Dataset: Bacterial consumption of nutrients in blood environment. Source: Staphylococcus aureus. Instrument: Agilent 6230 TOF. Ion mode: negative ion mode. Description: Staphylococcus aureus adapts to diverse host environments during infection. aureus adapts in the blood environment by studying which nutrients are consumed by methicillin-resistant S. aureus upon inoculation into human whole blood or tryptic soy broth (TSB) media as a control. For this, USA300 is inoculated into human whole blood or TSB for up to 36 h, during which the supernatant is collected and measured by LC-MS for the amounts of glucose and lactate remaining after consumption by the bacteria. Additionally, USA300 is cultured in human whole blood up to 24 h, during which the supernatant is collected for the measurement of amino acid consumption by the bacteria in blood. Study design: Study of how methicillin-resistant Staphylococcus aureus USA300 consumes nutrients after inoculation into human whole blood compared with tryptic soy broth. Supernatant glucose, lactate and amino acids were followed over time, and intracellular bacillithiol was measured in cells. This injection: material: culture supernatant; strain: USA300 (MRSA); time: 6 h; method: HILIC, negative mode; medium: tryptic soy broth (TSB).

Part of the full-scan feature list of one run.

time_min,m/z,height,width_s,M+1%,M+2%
0.20,239.088,5.9e3,5,-,-
0.24,194.911,5.9e3,20,-,-
0.45,286.915,6.7e3,29,-,-
0.47,239.087,6.4e3,30,-,-
0.49,194.907,7.7e3,26,-,-
0.62,400.943,9.6e3,36,-,-
0.74,377.069,4.1e4,4,26,-
0.74,309.043,3.7e4,6,17,-
0.74,277.019,1.9e4,4,-,-
0.75,231.030,4.5e4,5,-,-
0.75,293.047,4.4e4,5,17,-
0.75,331.103,4.1e4,5,19,-
0.75,291.068,2.1e4,6,-,-
0.75,363.037,2.1e4,6,-,-
0.75,215.036,1.7e4,5,-,-
0.75,114.932,1.5e4,8,-,-
0.75,349.023,1.5e4,6,-,-
0.75,1138.020,7.9e3,6,-,-
0.75,1124.005,7.4e3,6,-,-
0.75,311.030,5.8e3,5,-,-
0.77,201.021,4.3e4,6,-,-
0.77,1108.008,3.8e4,6,31,37
0.77,158.923,3.2e4,6,-,-
0.77,172.990,3.0e4,5,-,-
0.77,1158.986,2.9e4,11,30,19
0.77,226.803,2.6e4,4,-,-
0.77,265.146,2.3e4,7,16,-
0.77,252.947,2.1e4,6,-,-
0.77,383.058,1.5e4,5,-,-
0.77,192.962,1.5e4,5,-,-
0.77,298.040,1.4e4,6,-,-
0.77,212.001,1.4e4,7,-,-
0.77,503.037,1.4e4,6,33,-
0.77,449.068,1.2e4,5,-,-
0.77,252.879,8.6e3,6,-,-
0.77,300.917,8.5e3,4,-,-
0.77,663.478,7.7e3,5,-,-
0.77,312.026,6.3e3,5,-,-
0.79,184.957,4.4e4,7,-,-
0.79,518.090,3.7e4,6,27,16
0.79,79.957,2.7e4,9,-,-
0.79,276.894,1.7e4,3,-,-
0.79,349.874,1.6e4,7,-,-
0.79,392.005,1.6e4,6,-,-
0.79,550.115,1.5e4,6,-,-
0.79,341.032,1.3e4,6,-,-
0.79,384.060,1.0e4,7,-,-
0.79,184.910,1.0e4,5,-,-
0.79,627.107,9.2e3,4,-,-
0.79,235.987,9.0e3,8,-,-
0.79,458.068,8.4e3,6,-,-
0.79,182.014,8.4e3,7,-,-
0.79,365.040,8.3e3,10,-,-
0.79,474.062,6.5e3,7,-,-
0.79,323.985,6.3e3,9,-,-
0.79,313.166,6.0e3,6,-,-
0.80,637.148,3.5e4,7,36,19
0.80,84.951,2.9e4,8,-,-
0.80,286.005,2.0e4,9,-,-
0.80,249.968,1.3e4,6,-,-
0.80,171.008,1.3e4,10,-,-
0.80,290.068,1.0e4,8,-,-
0.80,270.987,9.6e3,9,-,-
0.80,421.935,7.6e3,6,-,-
0.80,172.939,5.9e3,7,-,-
0.82,289.947,3.6e4,7,-,-
0.82,153.018,3.0e4,8,-,-
0.82,229.962,3.0e4,7,-,-
0.82,424.084,2.7e4,9,-,-
0.82,200.953,2.3e4,8,-,-
0.82,243.977,1.6e4,7,-,-
0.82,268.750,1.6e4,5,-,-
0.82,387.022,1.3e4,8,-,-
0.82,377.949,6.6e3,10,-,-
0.82,445.894,6.4e3,8,-,-
0.82,410.985,6.0e3,10,-,-
0.84,241.758,3.7e4,11,-,-
0.84,409.976,2.5e4,13,-,-
0.84,232.975,2.4e4,6,-,-
0.84,239.759,2.0e4,11,-,-
0.84,300.013,1.6e4,7,-,-
0.84,329.012,1.6e4,7,-,-
0.84,84.974,1.3e4,22,-,-
0.84,303.680,1.2e4,11,-,-
0.84,143.912,9.9e3,7,-,-
0.84,539.112,9.4e3,8,-,-
0.84,355.967,9.1e3,9,-,-
0.84,665.142,8.8e3,8,-,-
0.84,442.045,7.3e3,7,-,-
0.84,299.004,7.1e3,4,-,-
0.84,194.910,6.9e3,7,-,-
0.84,1101.839,6.9e3,10,-,-
0.84,192.911,6.9e3,8,-,-
0.84,164.985,6.5e3,10,-,-
0.84,219.991,6.4e3,7,-,-
0.84,216.791,6.4e3,11,-,-
0.84,443.901,6.1e3,8,-,-
0.84,797.250,5.9e3,6,-,-
0.84,198.815,5.9e3,11,-,-
0.84,200.813,5.7e3,12,-,-
0.85,220.767,4.3e4,13,-,-
0.85,243.757,3.1e4,10,-,-
0.85,194.995,2.0e4,11,-,-
0.85,303.885,1.9e4,10,-,-
0.85,480.959,1.8e4,12,-,-
0.85,333.973,1.3e4,5,-,-
0.85,410.066,1.2e4,9,28,-
0.85,245.756,1.1e4,7,-,-
0.85,445.732,1.1e4,8,-,-
0.85,218.788,9.6e3,12,-,-
0.85,359.017,9.4e3,7,-,-
0.85,284.986,8.4e3,6,-,-
0.85,447.732,7.8e3,8,-,-
0.85,285.706,7.0e3,6,-,-
0.85,287.704,6.0e3,6,-,-
0.87,357.077,3.1e4,8,-,-
0.87,287.985,2.8e4,7,-,-
0.87,226.760,1.9e4,11,-,-
0.87,525.131,1.8e4,9,31,-
0.87,263.068,1.8e4,9,-,-
0.87,344.011,1.5e4,10,38,-
0.87,360.004,9.3e3,9,-,-
0.87,314.997,7.9e3,9,-,-
0.87,440.045,7.3e3,6,-,-
0.87,430.057,7.2e3,6,-,-
0.87,222.989,6.2e3,6,-,-
0.89,999.920,2.9e4,13,24,100
0.89,279.017,2.3e4,11,-,-
0.89,332.009,2.3e4,8,-,-
0.89,180.981,2.0e4,7,-,-
0.89,398.033,2.0e4,11,-,-
0.89,301.887,1.9e4,10,-,-
0.89,219.004,1.2e4,11,-,-
0.89,382.037,1.0e4,9,-,-
0.89,1099.836,8.0e3,10,-,-
0.89,255.735,7.1e3,12,-,-
0.89,268.993,6.1e3,8,-,-
0.90,401.786,7.7e3,12,-,-
0.90,393.987,6.4e3,6,-,-
0.90,333.021,6.0e3,9,-,-
0.92,259.730,1.6e4,13,-,-
0.92,301.681,1.1e4,11,-,-
0.94,257.732,1.6e4,13,-,-
0.94,308.909,1.2e4,8,-,-
0.94,204.972,6.5e3,8,-,-
0.95,272.933,1.8e4,7,-,-
0.95,309.987,8.4e3,5,-,-
0.97,215.780,1.7e4,12,-,-
0.97,310.906,6.5e3,10,-,-
0.97,261.728,6.2e3,13,-,-
0.99,369.006,1.2e4,6,-,-
0.99,264.948,1.1e4,11,-,-
0.99,217.778,6.6e3,10,-,-
1.00,423.325,1.9e4,4,41,-
1.00,363.025,8.6e3,11,-,-
1.02,207.811,3.9e4,6,-,-
1.02,211.801,3.2e4,4,-,-
1.02,189.038,2.0e4,6,-,-
1.02,230.968,1.2e4,6,-,-
1.02,71.014,1.1e4,6,-,-
1.02,98.966,1.0e4,5,-,-
1.02,225.008,8.8e3,9,-,-
1.02,388.155,8.4e3,4,-,-
1.02,378.918,6.7e3,10,-,-
1.02,395.008,6.7e3,4,-,-
1.02,400.042,6.3e3,6,-,-
1.02,495.301,6.0e3,8,-,-
1.02,210.807,5.8e3,4,-,-
1.02,119.984,5.8e3,4,-,-
1.04,167.835,3.0e4,9,-,-
1.04,210.075,2.9e4,4,-,-
1.04,92.927,2.8e4,13,-,-
1.04,96.968,2.6e4,6,-,-
1.04,181.013,2.1e4,7,-,-
1.04,175.838,1.8e4,9,-,-
1.04,257.131,1.7e4,4,-,-
1.04,240.997,1.2e4,13,-,-
1.04,290.037,1.1e4,4,-,-
1.04,84.004,9.0e3,8,-,-
1.04,170.848,8.6e3,8,-,-
1.04,248.037,6.6e3,7,-,-
1.05,169.833,4.5e4,7,-,-
1.05,320.197,3.2e4,4,-,-
1.05,412.217,2.9e4,4,-,-
1.05,171.831,2.3e4,9,-,-
1.05,173.840,2.1e4,9,-,-
1.05,193.085,2.0e4,4,-,-
1.05,94.924,1.8e4,14,-,-
1.05,140.931,1.4e4,30,-,-
1.05,114.933,8.7e3,21,-,-
1.05,218.964,8.4e3,11,-,-
1.05,152.882,7.7e3,8,-,-
1.05,355.185,7.7e3,4,-,-
1.07,189.074,4.9e4,9,-,-
1.07,137.023,4.0e4,4,-,-
1.07,363.165,1.3e4,3,-,-
1.09,371.178,4.8e4,4,-,-
1.09,577.120,4.4e4,3,-,-
1.09,607.131,4.0e4,4,-,-
1.09,93.034,2.5e4,5,-,-
